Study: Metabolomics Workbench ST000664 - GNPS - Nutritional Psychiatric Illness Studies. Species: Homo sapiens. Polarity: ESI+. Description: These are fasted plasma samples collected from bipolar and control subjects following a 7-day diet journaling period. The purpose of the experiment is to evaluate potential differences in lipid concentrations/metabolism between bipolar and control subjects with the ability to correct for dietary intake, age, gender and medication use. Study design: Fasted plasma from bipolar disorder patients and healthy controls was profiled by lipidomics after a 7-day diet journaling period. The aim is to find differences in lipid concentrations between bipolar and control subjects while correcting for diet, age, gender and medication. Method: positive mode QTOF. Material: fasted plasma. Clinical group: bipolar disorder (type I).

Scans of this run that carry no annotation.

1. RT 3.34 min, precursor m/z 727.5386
-----
#1 309.211	15
#2 323.224	14
#3 327.221	3
#4 341.237	5
#5 383.249	9
#6 441.990	3
#7 443.268	22
#8 607.494	19
#9 667.514	100
#10 727.544	16
-----

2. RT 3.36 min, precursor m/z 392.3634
-----
#1 59.063	100
#2 113.060	12
#3 149.023	54
#4 150.026	31
#5 204.192	25
#6 234.206	74
#7 250.200	23
#8 351.311	36
#9 375.218	11
#10 392.360	79
-----

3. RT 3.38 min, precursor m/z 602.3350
-----
#1 81.019	6
#2 217.018	90
#3 220.164	7
#4 221.175	61
#5 222.184	7
#6 250.178	51
#7 266.172	24
#8 362.305	26
#9 408.307	100
#10 602.338	88
-----

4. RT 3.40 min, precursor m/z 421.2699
-----
#1 95.083	5
#2 113.000	17
#3 169.026	100
#4 256.966	8
#5 257.002	13
#6 314.001	5
#7 314.985	5
#8 326.050	9
#9 338.972	16
#10 403.352	22
-----

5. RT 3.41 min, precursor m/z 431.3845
-----
#1 116.967	11
#2 161.036	7
#3 195.035	38
#4 211.167	7
#5 228.196	20
#6 237.082	53
#7 244.188	12
#8 244.251	9
#9 413.317	15
#10 431.383	100
-----

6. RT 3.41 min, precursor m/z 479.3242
-----
#1 59.063	44
#2 309.206	2
#3 323.227	3
#4 420.223	2
#5 443.267	1
#6 479.319	100
-----

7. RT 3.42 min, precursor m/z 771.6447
-----
#1 173.131	9
#2 175.147	9
#3 195.032	12
#4 211.179	11
#5 228.191	10
#6 244.193	29
#7 371.256	8
#8 386.336	6
#9 427.018	10
#10 771.642	100
-----

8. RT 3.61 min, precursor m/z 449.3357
-----
#1 59.063	87
#2 195.034	13
#3 255.003	5
#4 341.307	6
#5 342.309	31
#6 414.330	31
#7 431.016	7
#8 431.332	7
#9 432.341	26
#10 449.334	100
-----

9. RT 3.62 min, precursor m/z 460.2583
-----
#1 100.114	2
#2 119.084	5
#3 194.011	2
#4 266.181	6
#5 309.281	3
#6 323.225	60
#7 341.229	11
#8 363.313	2
#9 443.318	3
#10 460.257	100
-----

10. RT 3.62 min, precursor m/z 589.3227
-----
#1 59.063	17
#2 195.038	2
#3 201.045	4
#4 219.056	1
#5 395.068	10
#6 395.306	1
#7 427.006	1
#8 572.448	1
#9 587.455	1
#10 589.326	100
-----

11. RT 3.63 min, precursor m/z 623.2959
-----
#1 59.064	14
#2 195.032	14
#3 371.053	32
#4 429.110	9
#5 429.235	5
#6 429.273	5
#7 479.255	5
#8 561.263	25
#9 563.286	8
#10 623.301	100
-----

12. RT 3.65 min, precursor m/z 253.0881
-----
#1 59.063	42
#2 88.936	2
#3 114.952	4
#4 116.968	73
#5 134.978	6
#6 152.988	2
#7 195.035	100
#8 253.089	14
-----

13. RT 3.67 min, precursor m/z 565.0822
-----
#1 116.963	3
#2 195.036	25
#3 268.944	2
#4 310.999	3
#5 329.005	10
#6 353.040	4
#7 371.053	100
#8 565.085	11
-----

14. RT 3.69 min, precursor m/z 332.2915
-----
#1 95.089	4
#2 105.035	5
#3 119.085	7
#4 149.057	5
#5 149.066	11
#6 151.030	7
#7 207.030	5
#8 223.063	7
#9 315.129	5
#10 332.289	100
-----

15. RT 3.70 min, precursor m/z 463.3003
-----
#1 104.993	9
#2 329.240	6
#3 381.295	100
#4 403.277	20
#5 463.300	28
-----

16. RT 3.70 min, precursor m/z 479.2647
-----
#1 59.061	6
#2 120.964	10
#3 195.035	7
#4 397.274	18
#5 397.291	4
#6 405.229	16
#7 423.233	6
#8 444.277	20
#9 444.312	8
#10 479.263	100
-----

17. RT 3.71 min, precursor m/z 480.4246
-----
#1 267.274	9
#2 281.054	14
#3 371.099	7
#4 389.250	8
#5 427.265	11
#6 445.275	100
#7 445.378	8
#8 463.289	24
#9 463.397	93
#10 480.421	56
-----

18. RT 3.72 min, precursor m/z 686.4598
-----
#1 279.119	20
#2 310.312	8
#3 311.312	6
#4 335.189	5
#5 445.181	65
#6 501.248	14
#7 501.270	8
#8 557.291	9
#9 557.319	6
#10 686.455	100
-----

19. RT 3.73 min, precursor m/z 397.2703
-----
#1 101.059	2
#2 113.063	1
#3 149.025	5
#4 150.026	3
#5 150.036	1
#6 268.095	2
#7 323.229	10
#8 341.237	2
#9 380.216	6
#10 397.270	100
-----

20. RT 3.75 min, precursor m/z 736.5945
-----
#1 341.304	49
#2 342.308	64
#3 343.310	38
#4 359.315	64
#5 360.319	89
#6 361.321	59
#7 377.345	51
#8 378.289	96
#9 378.346	35
#10 557.442	100
-----

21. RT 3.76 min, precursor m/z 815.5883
-----
#1 323.225	20
#2 341.236	5
#3 397.260	10
#4 415.273	6
#5 457.282	100
#6 475.295	3
#7 663.520	10
#8 681.531	12
#9 755.567	45
#10 815.589	96
-----

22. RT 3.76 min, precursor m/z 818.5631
-----
#1 323.225	10
#2 341.236	2
#3 397.261	5
#4 460.257	59
#5 478.267	3
#6 663.519	2
#7 681.532	3
#8 755.568	5
#9 756.572	2
#10 818.564	100
-----

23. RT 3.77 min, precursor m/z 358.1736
-----
#1 106.086	3
#2 152.065	15
#3 165.070	3
#4 229.041	18
#5 298.305	11
#6 341.070	5
#7 341.094	100
#8 341.303	7
-----

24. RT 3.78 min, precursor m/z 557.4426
-----
#1 131.000	2
#2 223.047	5
#3 245.158	12
#4 323.223	16
#5 341.236	3
#6 341.307	5
#7 378.288	100
#8 415.272	11
#9 555.662	3
#10 557.440	74
-----

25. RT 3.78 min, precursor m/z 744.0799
-----
#1 267.274	12
#2 341.310	9
#3 381.296	100
#4 385.766	14
#5 385.783	30
#6 442.340	11
#7 486.276	11
#8 564.932	45
#9 564.956	11
#10 708.606	42
-----

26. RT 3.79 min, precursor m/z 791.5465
-----
#1 323.226	10
#2 341.238	2
#3 397.263	7
#4 415.270	9
#5 433.235	6
#6 663.518	12
#7 681.533	17
#8 718.482	2
#9 755.568	23
#10 791.544	100
-----

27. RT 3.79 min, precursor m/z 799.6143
-----
#1 184.071	3
#2 307.248	3
#3 325.261	4
#4 399.297	17
#5 423.291	4
#6 441.305	100
#7 665.550	25
#8 721.559	3
#9 739.592	79
#10 799.610	54
-----

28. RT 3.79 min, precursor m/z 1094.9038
-----
#1 342.309	2
#2 359.316	6
#3 360.323	7
#4 376.336	5
#5 378.288	24
#6 557.440	100
#7 557.942	6
#8 736.597	42
#9 736.669	2
#10 915.751	9
-----

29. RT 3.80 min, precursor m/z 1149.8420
-----
#1 415.271	2
#2 663.524	4
#3 681.522	3
#4 755.559	13
#5 791.544	100
#6 1149.854	18
-----

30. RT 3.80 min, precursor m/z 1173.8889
-----
#1 457.281	25
#2 663.524	2
#3 755.566	21
#4 815.585	100
#5 1173.888	5
-----

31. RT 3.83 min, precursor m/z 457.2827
-----
#1 323.225	100
#2 341.237	20
#3 397.261	12
#4 457.282	89
-----

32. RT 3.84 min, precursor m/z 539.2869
-----
#1 213.005	5
#2 381.299	2
#3 405.227	19
#4 423.240	3
#5 479.264	100
#6 539.283	31
-----

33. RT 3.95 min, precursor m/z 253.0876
-----
#1 59.063	40
#2 114.955	3
#3 116.969	69
#4 134.979	6
#5 152.989	3
#6 195.036	100
#7 253.090	10
-----

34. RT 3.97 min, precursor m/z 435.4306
-----
#1 59.064	8
#2 100.115	100
#3 195.046	17
#4 314.991	49
#5 357.311	15
#6 375.007	16
#7 375.275	29
#8 399.340	16
#9 417.365	18
#10 435.432	8
-----

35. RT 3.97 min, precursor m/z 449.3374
-----
#1 59.063	90
#2 114.087	6
#3 116.972	3
#4 255.004	8
#5 262.829	4
#6 381.288	4
#7 387.294	4
#8 431.016	3
#9 431.372	4
#10 449.339	100
-----

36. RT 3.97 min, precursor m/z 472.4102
-----
#1 59.063	39
#2 205.997	1
#3 323.220	9
#4 338.190	3
#5 338.202	26
#6 412.245	4
#7 413.265	12
#8 430.234	6
#9 437.402	9
#10 472.407	100
-----

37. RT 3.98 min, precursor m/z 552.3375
-----
#1 184.072	40
#2 217.016	100
#3 340.362	5
#4 358.310	20
#5 358.371	91
#6 382.292	5
#7 492.278	6
-----

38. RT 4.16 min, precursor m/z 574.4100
-----
#1 216.105	63
#2 341.303	66
#3 419.424	27
#4 437.435	57
#5 465.431	23
#6 521.437	17
#7 539.453	32
#8 556.400	42
#9 557.457	100
#10 574.405	58
-----

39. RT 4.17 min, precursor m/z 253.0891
-----
#1 59.063	37
#2 88.937	3
#3 114.951	2
#4 116.968	68
#5 134.979	7
#6 152.989	2
#7 195.036	100
#8 253.093	9
-----

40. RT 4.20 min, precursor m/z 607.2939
-----
#1 184.070	3
#2 217.018	45
#3 217.113	3
#4 371.060	4
#5 413.267	100
#6 489.344	3
#7 530.692	2
#8 547.263	3
#9 607.286	38
-----

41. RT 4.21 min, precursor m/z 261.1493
-----
#1 54.988	9
#2 98.977	100
#3 99.980	31
#4 140.000	17
#5 141.004	14
#6 158.992	4
#7 160.000	11
#8 160.036	29
#9 177.012	4
#10 219.055	32
-----

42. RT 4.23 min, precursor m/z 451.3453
-----
#1 59.063	100
#2 60.067	18
#3 111.091	5
#4 281.249	9
#5 390.982	23
#6 409.396	8
#7 433.302	13
#8 434.321	5
#9 434.356	24
#10 451.345	94
-----

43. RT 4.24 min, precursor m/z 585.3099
-----
#1 116.968	8
#2 134.976	3
#3 195.036	100
#4 479.267	2
#5 568.461	4
#6 585.311	18
-----

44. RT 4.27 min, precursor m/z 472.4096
-----
#1 59.062	46
#2 338.246	5
#3 352.256	2
#4 409.406	6
#5 412.300	6
#6 413.265	17
#7 437.367	2
#8 455.253	5
#9 455.338	2
#10 472.409	100
-----

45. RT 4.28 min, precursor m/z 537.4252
-----
#1 59.063	22
#2 195.036	3
#3 281.054	2
#4 372.940	3
#5 419.222	2
#6 457.345	5
#7 479.387	4
#8 504.105	6
#9 535.727	2
#10 537.422	100
-----

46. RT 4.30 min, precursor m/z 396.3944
-----
#1 55.058	5
#2 57.072	4
#3 59.062	100
#4 101.059	14
#5 113.134	6
#6 149.023	91
#7 249.075	7
#8 261.154	7
#9 379.215	54
#10 396.398	70
-----

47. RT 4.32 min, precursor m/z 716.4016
-----
#1 119.084	21
#2 285.178	10
#3 411.195	8
#4 431.228	18
#5 497.207	13
#6 563.283	10
#7 565.299	37
#8 699.370	100
#9 699.529	11
#10 716.391	98
-----

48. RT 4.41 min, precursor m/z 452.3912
-----
#1 89.062	18
#2 133.085	29
#3 174.148	22
#4 177.112	8
#5 239.149	100
#6 258.278	7
#7 417.334	8
#8 417.376	12
#9 435.237	8
#10 435.363	65
-----

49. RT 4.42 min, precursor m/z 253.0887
-----
#1 59.063	38
#2 88.937	2
#3 114.952	2
#4 116.968	68
#5 134.979	5
#6 152.989	3
#7 195.037	100
#8 253.090	7
-----

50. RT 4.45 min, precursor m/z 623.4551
-----
#1 59.062	12
#2 343.214	3
#3 587.324	3
#4 623.457	100
-----

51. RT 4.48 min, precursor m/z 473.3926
-----
#1 59.063	96
#2 116.970	8
#3 195.038	28
#4 237.081	20
#5 279.092	16
#6 413.270	8
#7 414.261	3
#8 415.293	3
#9 473.394	100
-----

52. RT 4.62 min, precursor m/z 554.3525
-----
#1 217.017	100
#2 355.071	2
#3 360.319	5
#4 554.348	24
-----

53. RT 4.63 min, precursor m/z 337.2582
-----
#1 59.064	34
#2 201.043	40
#3 214.954	7
#4 279.090	100
#5 321.310	16
-----

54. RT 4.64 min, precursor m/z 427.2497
-----
#1 164.986	10
#2 179.001	17
#3 180.982	5
#4 194.996	7
#5 197.015	1
#6 247.064	10
#7 261.081	3
#8 263.057	2
#9 329.145	2
#10 427.251	100
-----

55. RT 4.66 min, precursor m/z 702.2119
-----
#1 223.064	14
#2 266.995	10
#3 281.052	19
#4 341.020	30
#5 355.068	61
#6 371.102	64
#7 429.087	58
#8 445.121	38
#9 667.180	16
#10 702.211	100
-----

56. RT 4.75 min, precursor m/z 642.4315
-----
#1 119.085	19
#2 239.236	11
#3 385.292	20
#4 487.339	11
#5 505.353	41
#6 513.191	9
#7 569.264	9
#8 625.324	43
#9 625.408	100
#10 642.434	57
-----

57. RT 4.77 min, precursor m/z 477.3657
-----
#1 59.063	82
#2 133.089	3
#3 195.034	4
#4 314.269	2
#5 436.308	7
#6 460.264	4
#7 460.314	3
#8 477.369	100
-----

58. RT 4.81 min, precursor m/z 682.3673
-----
#1 59.063	4
#2 453.124	3
#3 454.128	3
#4 509.185	10
#5 510.186	16
#6 565.250	5
#7 566.246	15
#8 621.310	20
#9 622.312	100
#10 682.370	78
-----

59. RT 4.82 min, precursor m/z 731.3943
-----
#1 111.092	60
#2 184.074	12
#3 463.332	5
#4 643.288	6
#5 646.279	1
#6 673.532	5
#7 731.393	100
-----

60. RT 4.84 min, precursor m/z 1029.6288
-----
#1 409.335	3
#2 621.309	11
#3 622.312	15
#4 638.339	4
#5 639.342	6
#6 643.291	100
#7 1029.625	43
-----

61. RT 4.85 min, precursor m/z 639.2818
-----
#1 335.178	6
#2 336.182	7
#3 453.123	7
#4 454.127	10
#5 509.186	17
#6 510.188	32
#7 565.247	7
#8 566.250	34
#9 621.309	7
#10 622.310	100
-----

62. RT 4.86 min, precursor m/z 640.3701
-----
#1 336.181	3
#2 337.183	3
#3 454.126	3
#4 455.128	5
#5 510.188	12
#6 511.191	22
#7 566.251	6
#8 567.254	20
#9 622.313	4
#10 623.315	100
-----

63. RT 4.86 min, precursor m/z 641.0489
-----
#1 336.181	2
#2 337.182	2
#3 455.130	3
#4 510.184	5
#5 511.188	13
#6 512.192	17
#7 567.252	8
#8 568.255	12
#9 623.316	21
#10 624.318	100
-----

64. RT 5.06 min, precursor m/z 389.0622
-----
#1 116.968	26
#2 134.981	4
#3 152.989	3
#4 195.037	100
#5 263.020	3
#6 329.004	3
#7 371.054	12
-----

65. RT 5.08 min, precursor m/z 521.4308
-----
#1 59.063	29
#2 147.024	2
#3 184.080	3
#4 195.036	1
#5 271.210	1
#6 417.158	11
#7 417.173	5
#8 441.297	2
#9 519.744	1
#10 521.428	100
-----

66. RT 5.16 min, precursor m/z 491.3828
-----
#1 59.063	61
#2 117.035	6
#3 118.037	3
#4 195.038	8
#5 313.272	4
#6 342.305	4
#7 381.303	4
#8 417.913	3
#9 456.356	52
#10 491.382	100
-----

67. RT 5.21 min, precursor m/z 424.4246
-----
#1 59.063	100
#2 133.086	3
#3 239.148	17
#4 407.342	8
#5 424.424	91
-----

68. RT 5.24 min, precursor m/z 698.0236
-----
#1 146.982	3
#2 474.462	3
#3 514.458	71
#4 515.465	21
#5 638.449	100
#6 639.452	32
#7 698.024	6
-----

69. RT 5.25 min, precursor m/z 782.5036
-----
#1 184.072	23
#2 514.457	18
#3 544.327	2
#4 617.401	4
#5 638.448	33
#6 697.522	100
#7 698.515	3
#8 720.513	3
#9 782.503	88
-----

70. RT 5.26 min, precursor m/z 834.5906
-----
#1 236.236	11
#2 264.268	6
#3 474.466	10
#4 492.474	84
#5 510.484	15
#6 654.532	4
#7 774.511	13
#8 776.515	3
#9 816.574	90
#10 834.585	100
-----

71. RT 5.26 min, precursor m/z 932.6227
-----
#1 259.168	90
#2 637.399	4
#3 785.456	7
#4 785.508	4
#5 803.468	12
#6 841.514	16
#7 859.536	32
#8 897.584	35
#9 915.596	71
#10 932.618	100
-----

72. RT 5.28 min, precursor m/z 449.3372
-----
#1 59.063	100
#2 116.971	2
#3 195.036	12
#4 196.035	4
#5 255.001	3
#6 255.092	2
#7 255.142	5
#8 341.173	3
#9 431.400	12
#10 449.337	89
-----

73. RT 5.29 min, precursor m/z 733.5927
-----
#1 184.074	47
#2 675.540	100
#3 733.582	64
-----

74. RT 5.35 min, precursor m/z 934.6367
-----
#1 471.237	10
#2 527.300	16
#3 581.237	10
#4 637.299	14
#5 675.349	9
#6 693.362	21
#7 731.414	13
#8 749.424	32
#9 805.487	11
#10 934.637	100
-----

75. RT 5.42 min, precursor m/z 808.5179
-----
#1 184.074	9
#2 540.479	15
#3 643.426	3
#4 664.466	30
#5 723.539	100
#6 746.532	3
#7 749.508	3
#8 808.519	97
-----

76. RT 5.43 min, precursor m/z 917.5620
-----
#1 540.476	6
#2 664.467	14
#3 723.540	100
#4 917.562	11
-----

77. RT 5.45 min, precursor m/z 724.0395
-----
#1 146.978	3
#2 500.484	2
#3 540.474	84
#4 541.479	27
#5 664.465	100
#6 665.466	40
#7 724.049	5
-----

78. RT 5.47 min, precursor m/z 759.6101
-----
#1 184.073	30
#2 701.557	100
-----

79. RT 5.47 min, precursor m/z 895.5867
-----
#1 184.073	17
#2 701.557	100
#3 723.532	2
#4 895.584	19
-----

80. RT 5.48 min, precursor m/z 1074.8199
-----
#1 541.474	5
#2 664.462	25
#3 665.459	18
#4 709.436	6
#5 723.540	100
#6 724.515	4
#7 724.545	57
#8 724.596	3
#9 725.542	42
#10 1074.824	64
-----

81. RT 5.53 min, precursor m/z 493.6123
-----
#1 239.004	28
#2 252.049	21
#3 364.168	94
#4 420.221	37
#5 420.235	24
#6 429.374	45
#7 430.375	95
#8 430.399	25
#9 476.297	100
#10 476.312	35
-----

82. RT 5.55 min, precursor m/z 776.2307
-----
#1 184.073	11
#2 281.051	14
#3 341.016	13
#4 355.068	37
#5 371.101	41
#6 429.088	19
#7 445.120	21
#8 503.106	14
#9 741.193	13
#10 776.230	100
-----

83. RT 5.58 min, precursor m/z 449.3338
-----
#1 59.063	84
#2 149.022	9
#3 165.088	12
#4 166.096	12
#5 195.036	12
#6 255.096	8
#7 389.139	3
#8 431.382	98
#9 432.359	4
#10 449.337	100
-----

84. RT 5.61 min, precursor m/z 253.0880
-----
#1 59.063	34
#2 88.937	2
#3 114.951	3
#4 116.968	65
#5 134.979	5
#6 152.989	3
#7 195.036	100
#8 253.089	11
-----

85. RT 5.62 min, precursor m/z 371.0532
-----
#1 59.062	16
#2 116.969	36
#3 195.036	68
#4 268.949	13
#5 286.957	5
#6 310.992	14
#7 329.012	8
#8 353.041	13
#9 361.746	8
#10 371.054	100
-----

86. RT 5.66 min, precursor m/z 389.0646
-----
#1 116.968	25
#2 134.978	4
#3 195.036	100
#4 371.054	23
#5 389.064	8
-----

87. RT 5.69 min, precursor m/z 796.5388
-----
#1 184.072	3
#2 528.481	2
#3 613.460	3
#4 613.470	2
#5 613.486	5
#6 631.414	1
#7 652.474	5
#8 711.534	14
#9 737.473	12
#10 796.540	100
-----

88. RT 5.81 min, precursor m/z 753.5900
-----
#1 86.096	1
#2 146.982	2
#3 184.074	34
#4 548.470	3
#5 569.457	2
#6 570.453	13
#7 693.446	3
#8 694.447	20
#9 751.087	1
#10 753.584	100
-----

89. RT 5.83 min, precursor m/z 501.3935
-----
#1 77.008	6
#2 117.036	23
#3 341.300	37
#4 375.967	7
#5 396.986	9
#6 409.349	5
#7 427.354	9
#8 441.982	6
#9 466.407	6
#10 483.388	100
-----

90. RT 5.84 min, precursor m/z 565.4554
-----
#1 59.062	2
#2 116.969	2
#3 195.036	27
#4 310.997	6
#5 329.008	11
#6 353.044	5
#7 371.054	100
#8 489.398	6
#9 548.391	3
#10 565.452	18
-----

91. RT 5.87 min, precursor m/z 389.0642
-----
#1 116.968	24
#2 134.979	4
#3 152.988	2
#4 195.036	100
#5 371.054	21
#6 389.066	7
-----

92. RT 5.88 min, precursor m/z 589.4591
-----
#1 59.062	14
#2 105.005	1
#3 201.037	1
#4 395.072	13
#5 427.015	5
#6 429.372	4
#7 485.049	1
#8 531.399	2
#9 572.416	2
#10 589.458	100
-----

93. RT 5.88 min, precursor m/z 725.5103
-----
#1 542.488	53
#2 666.479	100
-----

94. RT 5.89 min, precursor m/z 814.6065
-----
#1 184.073	13
#2 756.549	100
#3 814.601	18
-----

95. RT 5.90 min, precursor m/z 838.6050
-----
#1 184.073	12
#2 780.549	100
#3 838.604	15
-----

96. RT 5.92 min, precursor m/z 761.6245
-----
#1 184.074	31
#2 703.572	100
#3 761.625	14
-----

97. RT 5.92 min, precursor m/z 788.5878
-----
#1 86.099	2
#2 184.074	81
#3 594.482	2
#4 603.531	13
#5 647.501	6
#6 730.533	100
#7 770.599	3
#8 780.551	5
-----

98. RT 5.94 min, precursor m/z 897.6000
-----
#1 184.074	19
#2 703.573	100
#3 897.600	18
-----

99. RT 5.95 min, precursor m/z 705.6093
-----
#1 125.001	4
#2 184.074	100
#3 185.077	47
#4 186.079	22
#5 687.567	7
#6 703.312	3
-----

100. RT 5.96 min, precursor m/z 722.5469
-----
#1 184.073	2
#2 280.262	1
#3 462.799	3
#4 502.498	6
#5 520.508	7
#6 682.445	2
#7 693.008	5
#8 693.507	1
#9 703.581	3
#10 722.546	100
-----

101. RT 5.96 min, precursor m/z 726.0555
-----
#1 146.982	4
#2 502.497	3
#3 542.485	71
#4 543.490	25
#5 666.479	100
#6 667.483	46
-----

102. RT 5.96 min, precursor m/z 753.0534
-----
#1 184.074	39
#2 542.492	18
#3 619.465	21
#4 666.475	27
#5 703.570	69
#6 704.569	5
#7 723.056	5
#8 725.553	100
#9 743.453	19
#10 753.047	20
-----

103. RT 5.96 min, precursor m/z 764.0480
-----
#1 184.073	28
#2 185.077	7
#3 666.473	12
#4 703.573	14
#5 704.575	15
#6 705.579	100
#7 706.579	8
#8 725.553	29
#9 734.023	5
#10 764.046	24
-----

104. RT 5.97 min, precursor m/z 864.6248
-----
#1 184.073	11
#2 806.565	100
#3 864.618	18
-----

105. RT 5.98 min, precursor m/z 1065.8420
-----
#1 184.073	14
#2 542.486	4
#3 666.482	10
#4 703.571	100
#5 725.552	66
#6 726.561	2
#7 780.536	2
#8 1065.844	28
-----

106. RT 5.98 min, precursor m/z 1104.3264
-----
#1 184.073	13
#2 542.490	4
#3 666.475	13
#4 703.570	100
#5 704.573	3
#6 725.555	91
#7 726.553	12
#8 780.551	9
#9 802.530	14
#10 1104.331	41
-----

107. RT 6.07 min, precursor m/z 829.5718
-----
#1 146.982	4
#2 184.073	10
#3 624.505	8
#4 645.483	14
#5 646.486	93
#6 769.474	9
#7 770.478	100
#8 771.562	8
#9 826.884	4
-----

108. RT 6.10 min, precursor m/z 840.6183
-----
#1 184.074	12
#2 782.566	100
#3 840.617	16
-----

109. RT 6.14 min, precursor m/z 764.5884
-----
#1 184.073	24
#2 337.275	3
#3 339.289	4
#4 579.531	6
#5 623.501	100
#6 706.535	83
#7 725.553	3
-----

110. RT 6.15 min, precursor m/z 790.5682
-----
#1 184.073	14
#2 369.351	62
#3 404.388	21
#4 607.468	5
#5 649.517	6
#6 731.465	6
#7 732.552	12
#8 756.551	3
#9 782.567	3
#10 790.560	100
-----

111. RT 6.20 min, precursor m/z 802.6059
-----
#1 184.073	31
#2 597.486	2
#3 619.468	23
#4 743.459	24
#5 744.550	100
#6 780.551	10
#7 781.552	10
#8 782.567	13
-----

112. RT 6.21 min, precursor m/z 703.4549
-----
#1 125.000	2
#2 184.074	100
#3 685.561	4
#4 703.449	26
-----

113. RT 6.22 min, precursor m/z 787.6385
-----
#1 184.073	56
#2 185.079	5
#3 186.077	2
#4 727.575	8
#5 728.462	4
#6 729.586	100
#7 732.542	6
#8 733.574	2
#9 734.574	3
-----

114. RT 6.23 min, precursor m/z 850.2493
-----
#1 184.074	5
#2 281.053	8
#3 341.018	9
#4 355.070	38
#5 371.102	32
#6 429.087	13
#7 445.120	20
#8 503.103	4
#9 815.209	15
#10 850.251	100
-----

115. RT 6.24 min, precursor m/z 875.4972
-----
#1 184.072	8
#2 195.035	54
#3 550.307	3
#4 623.513	3
#5 681.476	2
#6 788.530	2
#7 806.579	3
#8 815.573	8
#9 817.591	25
#10 875.498	100
-----

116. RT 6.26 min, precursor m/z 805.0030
-----
#1 184.073	100
#2 621.479	36
#3 745.473	54
#4 780.565	11
#5 782.538	11
#6 782.568	19
#7 783.568	44
#8 784.573	46
#9 785.568	26
#10 786.584	14
-----

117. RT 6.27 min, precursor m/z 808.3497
-----
#1 86.098	2
#2 125.001	5
#3 184.073	100
#4 185.076	37
#5 186.078	14
#6 805.979	9
#7 806.564	2
-----

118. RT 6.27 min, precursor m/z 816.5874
-----
#1 184.073	40
#2 185.077	4
#3 757.473	2
#4 758.565	36
#5 804.546	3
#6 806.564	57
#7 807.569	97
#8 808.573	100
#9 809.578	51
#10 816.582	79
-----
